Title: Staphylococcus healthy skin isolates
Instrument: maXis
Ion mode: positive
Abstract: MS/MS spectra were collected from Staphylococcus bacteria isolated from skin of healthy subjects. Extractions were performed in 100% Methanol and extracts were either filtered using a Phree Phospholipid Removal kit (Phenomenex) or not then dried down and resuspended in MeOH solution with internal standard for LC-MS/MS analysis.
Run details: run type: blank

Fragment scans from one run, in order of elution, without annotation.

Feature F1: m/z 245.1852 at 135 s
#mass/charge|relative abundance (%)
86.0779|27
101.0727|43
110.0599|33
130.0506|100
147.1218|27
175.1106|21
199.1734|24
217.1363|24
243.1453|26

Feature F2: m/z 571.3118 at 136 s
#mass/charge|relative abundance (%)
181.0517|10
182.0538|9
187.1523|11
197.1321|14
203.1020|11
213.1335|9
216.1034|12
230.1173|100
243.1180|12
244.1275|20
270.1150|11
289.0793|9
313.2147|11
329.1513|9
354.1804|10
398.1245|9
472.2396|9
474.6789|9
498.2346|11
551.3317|10
569.2457|10
569.3168|11

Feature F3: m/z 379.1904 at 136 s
#mass/charge|relative abundance (%)
86.0859|25
86.0979|41
120.0669|31
147.0766|14
157.0774|25
157.1019|19
158.0983|16
161.0964|14
185.0936|100
185.1666|14
199.1078|14
201.1254|19
217.0832|15
227.1086|20
230.0506|16
234.0967|18
282.1075|16
324.1545|24
330.1574|19
361.1951|15
370.1733|23
370.6801|18

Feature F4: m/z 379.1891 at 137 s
#mass/charge|relative abundance (%)
87.0528|26
120.0630|100
127.0862|20
133.0679|19
157.0805|26
157.0983|48
172.0593|21
185.0935|76
186.0786|19
195.0769|19
199.1101|41
200.0490|17
217.0861|50
227.1026|38
229.1228|22
234.1131|31
265.1272|21
282.1474|17
284.1474|20
331.6521|19
347.1987|21
371.1870|17

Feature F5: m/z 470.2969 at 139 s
#mass/charge|relative abundance (%)
129.0955|11
147.0802|16
148.0850|8
157.1350|10
164.0539|7
183.0859|8
183.1480|23
203.1078|15
207.1297|7
211.1488|17
237.0609|9
239.0291|7
252.1420|13
268.0638|8
302.1627|8
302.1910|8
340.2404|10
357.2176|17
363.1896|7
464.1805|7
468.2646|8
470.3003|100

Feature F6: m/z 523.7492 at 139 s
#mass/charge|relative abundance (%)
84.0468|11
99.0453|11
110.0765|11
168.1004|11
171.1137|17
210.0823|12
217.1171|100
240.1299|14
244.0890|13
245.0860|10
247.1224|15
261.1057|11
270.1491|11
313.1206|10
314.0810|11
314.1701|19
347.1091|11
359.1391|10
422.1817|11
449.1741|11
463.1529|13
470.1957|11

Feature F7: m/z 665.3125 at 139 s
#mass/charge|relative abundance (%)
120.0802|5
186.0718|8
187.0653|10
201.1293|7
203.0709|11
203.1012|100
205.1082|6
229.1171|17
230.1243|9
249.1008|7
261.1232|8
272.1541|6
300.1524|34
301.1597|11
350.1342|6
366.1604|15
390.2096|7
396.2226|6
435.2289|14
463.2276|18
464.2302|14
665.3176|81

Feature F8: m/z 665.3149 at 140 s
#mass/charge|relative abundance (%)
130.0517|9
201.1190|11
203.1029|100
204.1083|17
207.1214|8
217.0759|16
227.1038|8
229.1150|38
230.1171|10
232.1012|10
244.1434|10
300.1568|36
301.1553|14
306.1168|8
366.1679|16
397.2529|8
421.0638|8
435.2061|9
463.1667|13
463.2198|35
663.3302|12
665.3145|56

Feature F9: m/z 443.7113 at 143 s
#mass/charge|relative abundance (%)
120.0835|34
183.1282|42
184.1114|24
184.1586|23
197.1101|22
199.0718|100
203.1011|49
215.1459|32
216.0999|23
217.0787|45
218.0907|25
226.1531|25
227.1022|45
231.0988|52
244.1356|34
245.0781|41
276.1764|23
294.0757|24
296.1294|59
324.1487|28
327.1586|25
341.1989|39

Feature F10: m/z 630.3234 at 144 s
#mass/charge|relative abundance (%)
173.1282|13
183.1094|22
196.0556|12
216.1018|10
217.1219|28
240.1374|13
244.1272|100
245.1265|36
255.1066|16
255.1485|12
259.0929|15
268.1504|15
315.1815|13
330.1987|13
335.1381|10
385.2114|13
385.2469|22
386.2463|15
387.2159|17
391.1950|13
627.3092|12
630.3148|86

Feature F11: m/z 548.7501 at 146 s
#mass/charge|relative abundance (%)
181.0974|14
189.1212|12
215.1401|21
227.1048|12
229.1103|15
229.1516|39
230.1339|25
241.1525|13
244.0980|12
245.0795|14
246.1233|13
249.1048|13
261.1224|22
262.1219|13
285.0844|13
320.1669|19
340.1288|12
425.2126|19
426.2117|12
463.2445|18
529.2762|21
546.2570|100

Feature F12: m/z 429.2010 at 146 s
#mass/charge|relative abundance (%)
84.0420|51
104.0459|57
129.0995|57
157.1314|46
172.1152|49
183.0559|59
183.1396|45
187.0731|54
197.1265|61
213.1719|46
219.1143|47
230.1202|67
235.0951|53
241.1162|50
243.1370|48
255.0444|50
269.1025|100
296.1574|56
300.1908|89
312.1477|61
340.1287|52
397.1609|50

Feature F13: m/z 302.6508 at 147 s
#mass/charge|relative abundance (%)
98.0606|4
102.0412|4
102.0612|5
116.0702|100
136.0752|21
137.0799|9
144.1021|7
150.0573|5
151.1231|6
169.1323|22
186.1675|7
196.0738|6
197.1280|25
227.1032|19
231.1170|5
233.1298|28
243.1182|4
261.1234|41
262.0962|4
277.9331|5
285.1238|5
301.1508|5

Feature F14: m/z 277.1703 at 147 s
#mass/charge|relative abundance (%)
84.0483|12
86.0970|39
101.0652|10
119.0513|10
129.1018|9
130.0489|75
136.0771|11
137.0560|10
147.0733|24
169.1333|33
183.1024|12
183.1294|12
197.1246|25
208.0836|10
209.1110|12
209.1518|11
211.1405|65
212.1155|30
227.0772|19
227.1021|31
244.1313|100
264.2025|9

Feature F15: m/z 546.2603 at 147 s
#mass/charge|relative abundance (%)
199.1104|29
205.1220|25
209.0904|28
215.1396|42
216.1440|21
217.1422|30
228.1353|28
229.1552|23
230.1405|21
231.1456|23
245.0992|24
261.1062|21
315.1532|21
340.1328|19
350.1773|20
463.2488|49
464.2190|18
475.2569|34
493.2622|48
494.2743|20
511.2718|34
529.2924|100

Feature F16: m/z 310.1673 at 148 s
#mass/charge|relative abundance (%)
101.1102|3
104.0528|100
105.0575|6
106.0519|3
120.0826|7
129.1047|9
130.0891|5
147.1113|11
181.0976|4
201.1062|3
217.1339|17
218.1338|5
226.1523|11
227.1414|4
244.1650|90
245.1286|12
245.1652|19
247.1331|3
279.1140|3
286.1641|3
300.1674|3
310.1629|10

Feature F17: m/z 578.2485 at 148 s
#mass/charge|relative abundance (%)
175.0907|42
181.0973|22
186.0550|17
203.0852|22
217.1402|20
229.1504|34
235.1201|28
244.1268|18
245.0865|26
245.1218|54
286.1763|52
292.1257|33
330.1787|20
332.1289|28
376.1748|26
428.2198|39
429.2303|17
447.1370|30
575.2820|76
576.2432|37
576.2803|45
578.2518|100

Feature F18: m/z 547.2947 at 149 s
#mass/charge|relative abundance (%)
118.0885|32
171.1103|53
185.1340|36
188.0715|31
195.1109|39
215.1307|56
229.1490|34
230.1442|46
260.1668|32
261.1240|43
272.1692|40
279.1328|32
340.1156|44
350.1534|39
463.2543|100
464.2699|36
493.2705|54
511.2932|33
529.2927|88
530.2452|36
545.1754|37
545.3311|31

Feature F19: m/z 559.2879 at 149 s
#mass/charge|relative abundance (%)
183.1400|24
197.1393|14
200.1098|14
201.0990|29
201.1223|18
202.0907|18
211.1416|16
217.1179|24
230.0608|14
230.1093|19
231.0959|21
235.1169|14
244.1072|22
245.1125|85
246.1192|57
247.1163|34
249.1029|13
339.1898|14
341.1930|15
342.1832|18
556.2369|16
559.2914|100

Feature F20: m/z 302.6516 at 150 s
#mass/charge|relative abundance (%)
106.0507|36
116.0448|16
116.0713|100
117.0757|18
120.0847|28
169.1371|18
197.0742|26
197.1265|45
209.0862|13
211.0748|16
213.0735|19
216.1160|18
223.1089|24
227.1086|41
228.0617|18
240.0861|19
244.1088|18
255.0855|18
261.1207|30
262.1089|12
284.1145|12
288.2211|25

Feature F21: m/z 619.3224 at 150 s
#mass/charge|relative abundance (%)
120.0691|13
120.0807|16
137.0455|11
140.1068|10
203.1125|12
226.1126|10
229.0886|12
230.1211|27
237.0455|10
244.0712|10
244.1304|35
244.1643|53
248.9844|11
257.1534|10
279.1143|17
337.1054|11
341.1838|100
342.1276|11
342.1847|19
376.1483|14
540.0084|11
617.2895|12

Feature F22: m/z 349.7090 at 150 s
#mass/charge|relative abundance (%)
102.0586|22
120.0653|63
143.1179|100
170.1337|19
171.1134|79
183.1538|88
195.1176|34
199.1135|19
201.1184|27
211.1432|70
217.1107|67
218.0967|20
233.0755|20
240.1089|20
244.1664|22
250.1483|19
259.1258|18
269.1734|19
312.1656|22
312.1934|56
313.1956|25
318.1502|24

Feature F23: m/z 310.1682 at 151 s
#mass/charge|relative abundance (%)
102.0560|9
103.0776|12
104.0492|48
130.0484|19
147.0251|12
147.0764|17
147.1165|14
168.1109|10
170.0937|11
217.1147|11
217.1384|19
218.1305|12
228.1378|11
241.1228|9
244.1365|18
244.1656|100
245.1330|9
245.1684|15
251.1198|11
279.1110|14
300.1769|14
310.1637|10

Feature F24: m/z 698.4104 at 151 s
#mass/charge|relative abundance (%)
183.1312|12
183.1495|21
184.1547|22
211.1440|35
215.1380|12
217.1169|82
229.1599|18
230.1206|18
268.1652|17
294.1734|18
312.1902|100
313.1852|23
314.1753|20
318.1643|47
365.2236|12
381.2467|14
383.2204|20
482.2962|27
483.2944|15
528.2996|40
529.3002|17
698.4019|83

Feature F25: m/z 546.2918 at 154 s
#mass/charge|relative abundance (%)
116.0698|9
195.1126|3
197.0954|6
215.1247|4
227.1075|4
233.0916|7
233.1272|37
234.1352|8
261.0883|6
261.1245|29
262.1318|6
268.1546|4
269.1714|4
272.1689|4
280.1322|3
300.1962|6
376.1858|100
377.1863|16
385.2426|5
431.2334|18
463.2448|4
546.2877|37

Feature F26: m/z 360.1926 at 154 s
#mass/charge|relative abundance (%)
86.0959|16
105.0348|12
106.0512|13
143.1189|14
173.1277|14
200.1401|13
201.0999|20
213.1225|13
217.0935|18
217.1359|33
228.1320|40
229.1581|58
230.1643|23
245.1283|62
263.1341|15
267.1131|15
272.1504|12
273.1342|15
295.1108|16
312.1819|13
329.1428|12
360.1971|100

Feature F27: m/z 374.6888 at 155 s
#mass/charge|relative abundance (%)
102.0553|7
104.0566|5
147.1149|10
167.0810|61
168.0612|3
168.0837|6
185.0911|32
186.0940|4
195.0721|3
215.0841|19
217.1346|32
218.1367|6
226.1557|19
233.0960|32
234.0971|7
243.0795|12
244.1649|100
245.1318|13
245.1688|15
261.0902|17
262.0898|4
340.1273|8

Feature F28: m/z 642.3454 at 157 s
#mass/charge|relative abundance (%)
115.0833|17
184.1080|17
198.1246|27
207.1121|19
213.1033|14
226.0785|16
226.1246|45
227.1232|27
241.0874|16
245.0533|14
245.1138|57
355.1580|47
356.1639|19
357.1787|14
375.1784|17
455.1908|18
455.2244|14
472.2411|81
473.2014|14
473.2411|29
640.3580|17
642.3442|100

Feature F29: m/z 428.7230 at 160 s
#mass/charge|relative abundance (%)
148.0617|100
155.0851|19
169.1007|17
186.1172|53
187.0719|13
195.1126|56
213.1227|36
214.1183|23
215.1098|29
215.1403|89
216.1474|19
244.1275|11
247.1283|29
253.1262|16
256.1297|16
272.1591|40
284.1233|80
285.1250|16
311.1809|13
369.2245|19
397.2014|19
409.2436|30

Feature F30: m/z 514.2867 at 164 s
#mass/charge|relative abundance (%)
104.0559|2
183.1439|4
187.0707|7
218.0737|2
229.1564|100
230.1603|14
244.1252|3
245.1100|2
270.1475|2
285.0974|2
285.1245|3
286.1388|4
297.1971|3
356.2138|3
493.2754|2
514.2847|10

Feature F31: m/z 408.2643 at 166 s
#mass/charge|relative abundance (%)
99.0529|31
116.0746|36
136.0743|29
147.1065|25
166.0895|39
197.1313|43
199.1797|31
201.1148|27
211.1438|42
213.1260|25
215.1414|55
227.1094|41
227.1766|100
235.0963|47
244.1685|30
245.1215|34
248.1623|64
298.1742|29
300.1316|31
358.1644|25
362.1635|27
402.2150|33

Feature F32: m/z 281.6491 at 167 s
#mass/charge|relative abundance (%)
86.0991|100
120.0800|24
130.0801|20
132.1008|55
155.1455|25
156.0864|19
169.0786|16
175.1094|35
185.0947|49
186.0843|32
197.1278|22
199.1077|27
203.0881|23
226.1427|23
227.1000|22
228.1175|26
229.1590|19
231.1527|29
244.1597|21
246.1239|20
246.1488|50
264.1318|20

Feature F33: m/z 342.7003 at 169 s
#mass/charge|relative abundance (%)
86.0908|4
132.1014|8
133.0566|13
170.1166|5
183.1139|4
185.1661|8
197.1272|8
211.1462|9
213.0872|79
213.1587|10
215.1391|26
216.1403|8
227.1726|4
229.1595|8
230.1129|100
231.1166|12
243.1336|95
244.0743|4
244.1379|12
269.1755|5
312.1619|5
326.2303|4

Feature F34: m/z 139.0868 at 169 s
#mass/charge|relative abundance (%)
88.9515|6
97.0719|6
109.0720|8
110.0811|6
121.0778|21
121.9073|1
139.0883|100

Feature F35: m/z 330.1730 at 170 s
#mass/charge|relative abundance (%)
86.0965|13
104.0542|13
116.0730|15
120.0798|13
143.1184|17
148.0354|9
148.0624|9
171.1082|32
195.1140|10
208.0690|10
217.1327|35
227.0941|9
228.1066|13
233.0938|12
244.1115|10
245.1129|100
246.1210|22
268.1662|50
283.0802|12
289.1684|10
301.0808|9
308.1646|9

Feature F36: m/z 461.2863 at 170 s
#mass/charge|relative abundance (%)
104.0351|13
133.0318|13
141.1378|12
193.0784|12
197.1264|32
198.1268|18
207.0947|14
215.1455|13
217.0834|12
219.1339|17
225.0817|16
227.1818|12
229.1520|100
251.1454|22
263.1377|24
264.1485|11
274.0943|12
360.1877|23
362.1760|18
459.2078|19
459.2622|51
461.2831|43

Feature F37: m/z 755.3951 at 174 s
#mass/charge|relative abundance (%)
212.1038|72
213.0916|12
226.1189|11
229.1533|63
230.1164|9
230.1566|14
240.1324|9
244.1280|23
261.9159|8
300.1190|8
325.1845|8
326.1771|16
343.1677|8
413.2021|21
440.2439|57
441.2167|7
526.3343|10
711.9509|12
713.9523|9
753.3596|12
753.4531|33
755.3846|100

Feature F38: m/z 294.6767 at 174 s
#mass/charge|relative abundance (%)
86.0940|6
95.0591|10
116.0711|100
117.0715|10
122.0736|19
147.0937|9
181.1132|10
192.1510|7
199.0850|7
204.0399|7
211.1253|7
211.1472|6
229.1540|8
235.0791|9
235.1541|44
236.1590|22
247.1319|6
263.1498|92
264.1571|15
265.1156|7
265.1729|9
291.0915|7

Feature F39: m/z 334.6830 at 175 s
#mass/charge|relative abundance (%)
86.0964|16
120.0751|4
132.0982|6
156.1045|8
167.0850|8
184.0566|5
184.1146|6
195.0705|7
201.1250|100
202.1096|5
202.1275|4
212.1042|34
213.1091|6
229.0702|4
229.1154|20
229.1549|51
230.1253|7
271.0921|4
309.1396|9
325.1962|5
326.1808|4
327.1295|5

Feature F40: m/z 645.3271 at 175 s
#mass/charge|relative abundance (%)
104.0546|6
171.1158|6
181.1009|7
183.1480|7
209.0953|12
217.1427|6
227.1069|8
288.1982|14
314.1585|8
340.1266|18
341.1275|14
343.1938|13
344.1940|6
356.1182|7
358.1397|13
425.2183|9
447.2301|6
448.2097|6
585.2397|6
627.3157|11
628.3182|8
645.3246|100

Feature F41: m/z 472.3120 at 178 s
#mass/charge|relative abundance (%)
155.0867|17
173.0849|25
186.1254|20
199.1821|31
211.1483|22
212.0923|34
226.1618|24
227.1172|18
227.1675|36
229.1047|16
229.1558|63
243.1313|17
246.1456|100
247.1510|19
296.1897|18
314.1539|20
320.9661|21
341.1914|17
364.6626|18
391.2444|17
454.2969|16
472.3152|36

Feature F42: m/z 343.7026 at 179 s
#mass/charge|relative abundance (%)
116.0724|3
169.1070|5
183.1463|2
197.1032|6
214.1309|10
229.0895|2
229.1542|100
230.1590|15
278.1622|4
311.1823|8
312.1851|3

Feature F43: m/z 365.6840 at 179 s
#mass/charge|relative abundance (%)
84.0343|12
116.0229|11
120.0664|13
120.0806|16
130.0873|16
136.0068|9
147.1129|26
167.0831|73
168.0656|9
215.0780|13
217.1333|11
227.1486|9
229.1552|39
231.1602|9
244.0876|9
244.1345|17
244.1678|100
251.0633|14
292.0847|10
336.1824|10
340.1312|23
341.1249|10

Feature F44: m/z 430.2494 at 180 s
#mass/charge|relative abundance (%)
101.9590|9
118.9778|10
162.1051|10
176.0849|11
184.1514|12
213.0933|14
215.1355|19
216.1239|62
217.1278|51
230.1164|100
231.1167|23
243.1336|19
244.1546|16
245.1272|41
252.1440|13
290.1615|10
316.1325|10
320.1730|9
347.1832|9
349.1618|11
365.2353|9
399.1779|9

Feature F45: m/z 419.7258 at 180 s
#mass/charge|relative abundance (%)
133.0595|4
155.0815|10
183.1481|9
184.1510|3
211.1445|3
212.1071|4
213.0547|2
213.0875|7
217.1346|12
230.1128|100
231.1180|9
240.1731|4
245.0953|2
245.1271|10
252.1343|8
257.1267|2
284.1341|2
337.2216|9
338.2292|4
365.2190|11
366.2196|5
399.1811|3

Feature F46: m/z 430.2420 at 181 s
#mass/charge|relative abundance (%)
86.0981|57
115.0888|29
118.0888|31
133.0611|34
215.1385|41
216.1198|32
217.1304|47
226.1135|32
230.1193|100
231.1208|42
232.0567|27
239.0864|43
243.1349|42
244.1212|26
244.1617|33
245.1287|56
246.0831|25
284.1429|35
337.2200|33
358.1553|29
377.2003|28
398.2079|32

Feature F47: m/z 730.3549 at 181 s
#mass/charge|relative abundance (%)
165.0984|17
183.1499|22
197.1065|24
211.1454|20
227.0969|19
229.1579|21
235.1480|24
244.0859|19
244.1679|100
245.1303|20
316.1880|18
340.1514|18
368.1384|18
397.1475|27
399.1961|20
406.1940|20
449.6814|21
464.1427|17
469.2645|21
515.3062|25
581.1989|23
728.4083|46

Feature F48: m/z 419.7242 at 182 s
#mass/charge|relative abundance (%)
133.0469|4
148.0660|6
155.0854|5
183.1405|15
186.1147|5
211.1470|7
213.0645|7
213.0889|21
217.1290|8
224.1290|5
230.1131|100
231.1147|15
240.1632|9
244.1281|5
245.1254|10
252.1321|5
257.1127|5
337.2293|13
355.1690|5
365.2163|7
366.2239|7
371.2817|6

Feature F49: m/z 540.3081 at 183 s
#mass/charge|relative abundance (%)
155.1159|3
167.1202|4
183.1113|4
183.1486|4
195.1108|4
200.1395|52
201.1420|6
211.1451|6
215.1388|100
216.1437|11
228.1347|38
229.1390|4
230.1113|5
294.1858|4
308.1935|9
316.1881|9
325.1869|5
391.2314|3
409.2444|4
444.2420|3
519.2897|6
537.2948|7

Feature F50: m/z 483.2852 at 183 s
#mass/charge|relative abundance (%)
116.0705|3
183.1514|12
186.0969|4
195.1167|3
202.1265|5
211.1444|7
212.1485|7
215.1396|100
216.1478|17
235.1130|3
241.1178|3
251.1285|4
263.0507|5
308.1968|6
316.1909|10
325.1771|4
409.2527|11
421.2877|5
426.2888|5
440.1498|4
468.2253|4
474.2944|4

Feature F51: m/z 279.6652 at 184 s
#mass/charge|relative abundance (%)
120.0553|4
120.0808|100
121.0801|3
144.9996|8
149.0328|5
166.0866|52
167.0515|5
167.0838|8
169.1335|7
170.1360|4
171.1493|32
181.1408|10
182.1103|4
183.1380|15
197.1232|8
199.1410|20
200.1373|2
231.1113|15
239.1449|5
263.1404|18
268.1991|5
278.1532|7

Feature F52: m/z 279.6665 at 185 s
#mass/charge|relative abundance (%)
98.0595|16
120.0818|100
121.0879|40
122.0878|7
166.0830|40
168.0831|9
169.1243|14
171.1177|11
171.1495|35
182.1290|12
183.1315|12
195.1077|12
197.1266|41
198.1337|11
199.1454|57
200.1466|28
201.1229|5
212.1381|12
225.1196|9
231.1116|6
245.0997|8
263.1183|14

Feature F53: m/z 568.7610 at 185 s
#mass/charge|relative abundance (%)
132.1019|14
169.0965|16
186.1238|100
200.1398|15
201.1345|23
214.1183|89
226.1170|21
230.1111|38
264.1356|15
284.1186|49
299.0964|33
300.1045|17
311.1648|15
312.1593|36
369.2094|35
397.2073|65
398.2104|24
428.0859|15
428.1427|23
468.2792|19
496.2789|21
527.2200|28

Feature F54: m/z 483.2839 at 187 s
#mass/charge|relative abundance (%)
86.0788|9
117.0735|8
133.0540|9
167.1051|11
169.1341|10
171.1141|11
195.1132|8
215.1372|100
216.1285|9
216.1546|9
230.0714|9
235.1346|8
244.1237|17
260.2125|9
294.1818|10
305.1138|9
308.2020|9
316.1817|18
361.1964|9
389.1790|8
405.2327|8
440.2535|8

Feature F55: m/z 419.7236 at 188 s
#mass/charge|relative abundance (%)
86.0891|11
101.0737|7
120.0664|8
155.0790|6
157.1422|10
173.0894|7
183.1469|19
186.1347|7
212.1098|7
213.0967|7
217.1392|19
223.1565|8
229.1572|8
230.0704|9
230.1135|100
231.1140|11
239.1294|6
245.1234|21
252.1338|14
337.2144|24
343.1550|6
365.1944|7

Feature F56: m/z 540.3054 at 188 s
#mass/charge|relative abundance (%)
95.0106|3
126.0553|5
167.1125|6
169.1280|4
183.1096|7
193.1396|5
200.1414|48
215.1394|100
228.1375|22
229.1401|8
280.2013|3
308.2000|11
316.1862|14
341.1592|4
391.2243|5
392.2370|5
409.2463|4
427.2644|3
453.2483|3
519.2924|4
537.3027|6
538.3102|4

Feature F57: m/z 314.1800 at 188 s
#mass/charge|relative abundance (%)
86.0746|18
86.0972|100
120.0805|32
124.0848|27
127.0871|26
132.1042|22
133.1061|33
140.0591|24
155.0807|24
173.1155|22
217.1285|79
218.1429|51
219.1153|20
229.1549|25
245.0689|41
245.1287|79
246.1272|25
258.1308|35
268.1011|21
274.1489|22
291.1768|24
314.1816|44

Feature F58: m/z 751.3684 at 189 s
#mass/charge|relative abundance (%)
169.1325|13
197.1033|8
226.1174|17
233.1304|24
261.1255|32
262.0779|8
263.1292|47
326.1584|14
326.1839|11
342.1700|10
343.1976|22
377.2277|13
428.2112|9
461.2433|12
462.2405|16
489.2277|26
572.3181|8
573.2800|8
588.3140|8
681.2164|8
711.9436|9
751.3657|100

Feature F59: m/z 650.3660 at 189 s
#mass/charge|relative abundance (%)
116.0741|9
197.1010|12
212.1402|10
216.0685|10
226.1172|13
229.1522|16
230.1099|100
231.1174|12
244.1250|21
249.0845|10
259.1695|10
296.1659|9
326.2104|18
329.1682|10
329.1872|12
331.1964|10
405.2134|12
428.2127|16
468.2414|14
501.2305|17
536.2468|22
631.3913|10

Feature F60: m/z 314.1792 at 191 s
#mass/charge|relative abundance (%)
116.0671|30
155.0863|21
214.1491|27
217.1367|100
218.1236|32
229.1596|33
245.0852|27
245.1243|46
246.0958|50
261.1319|25

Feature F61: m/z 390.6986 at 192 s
#mass/charge|relative abundance (%)
86.0805|32
115.0893|31
116.0721|38
118.0895|35
143.1188|100
149.0243|72
166.0889|47
169.1337|27
171.1124|88
172.1196|26
173.1203|33
185.1663|33
193.0925|32
194.0938|30
216.1405|36
217.1380|26
227.1024|25
227.1811|29
243.1360|70
285.1113|33
285.1347|25
344.1810|43

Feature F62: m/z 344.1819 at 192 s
#mass/charge|relative abundance (%)
110.0676|31
116.0680|100
163.0792|26
166.0606|13
183.0543|17
197.1276|13
205.0786|10
211.1389|13
223.1534|23
229.1562|51
233.1338|13
234.1247|21
251.1519|55
252.1491|10
263.0789|13
263.1264|11
269.1158|17
296.2442|13
322.1257|13
327.0957|10
338.1825|18
342.1761|16

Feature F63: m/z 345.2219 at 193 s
#mass/charge|relative abundance (%)
110.0761|13
116.0394|12
116.0727|27
136.0745|7
138.0678|7
166.0631|10
178.1359|30
221.1053|11
223.1610|35
224.1398|8
224.1666|7
225.1120|7
229.1556|69
230.1606|16
234.1199|7
249.1020|13
250.0972|6
251.1499|100
252.1516|22
261.1328|8
280.1702|9
320.1503|7
